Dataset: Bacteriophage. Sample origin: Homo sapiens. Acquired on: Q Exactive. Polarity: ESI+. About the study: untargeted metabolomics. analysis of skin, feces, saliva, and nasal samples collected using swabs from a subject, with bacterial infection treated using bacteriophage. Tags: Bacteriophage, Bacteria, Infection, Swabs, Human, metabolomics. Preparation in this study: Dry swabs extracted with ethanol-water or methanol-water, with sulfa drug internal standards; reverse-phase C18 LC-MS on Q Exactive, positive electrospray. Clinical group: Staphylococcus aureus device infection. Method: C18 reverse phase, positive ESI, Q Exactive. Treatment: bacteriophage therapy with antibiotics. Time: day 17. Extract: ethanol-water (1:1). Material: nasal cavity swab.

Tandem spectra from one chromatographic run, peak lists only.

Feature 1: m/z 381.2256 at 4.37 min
57.954 4
93.070 5
95.085 8
107.086 6
111.081 5
133.101 5
164.846 5
195.099 10
211.092 5
259.166 5
363.216 6
381.226 100

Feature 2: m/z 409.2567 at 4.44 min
81.070 6
95.086 11
99.044 6
109.101 12
135.081 7
137.096 6
137.948 6
149.096 5
159.910 7
160.828 6
163.112 6
171.138 6
257.045 12
329.906 7
366.276 6
393.362 5
409.260 100

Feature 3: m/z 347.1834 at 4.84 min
81.070 9
105.033 10
133.101 11
197.189 7
224.971 7
347.183 100

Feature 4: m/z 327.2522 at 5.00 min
55.055 4
57.070 7
67.055 12
69.070 13
71.086 9
81.070 16
83.086 13
89.059 4
95.016 9
95.085 15
97.101 10
99.080 8
105.070 8
107.085 7
109.065 6
109.101 11
111.117 5
121.101 7
123.116 5
130.994 4
133.101 12
254.017 4
291.233 13
310.936 4
327.250 100

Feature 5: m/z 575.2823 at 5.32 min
348.209 7
387.044 6
455.334 22
575.283 100

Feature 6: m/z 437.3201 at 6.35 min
57.070 72
67.055 38
69.070 40
71.086 54
81.070 100
87.044 67
87.867 31
93.070 54
95.085 68
105.070 67
107.085 62
109.065 40
109.101 47
111.117 43
121.101 59
131.085 46
135.116 57
149.132 42
159.117 55
175.148 41
178.089 39
191.179 39
220.271 39
391.215 44
419.331 85
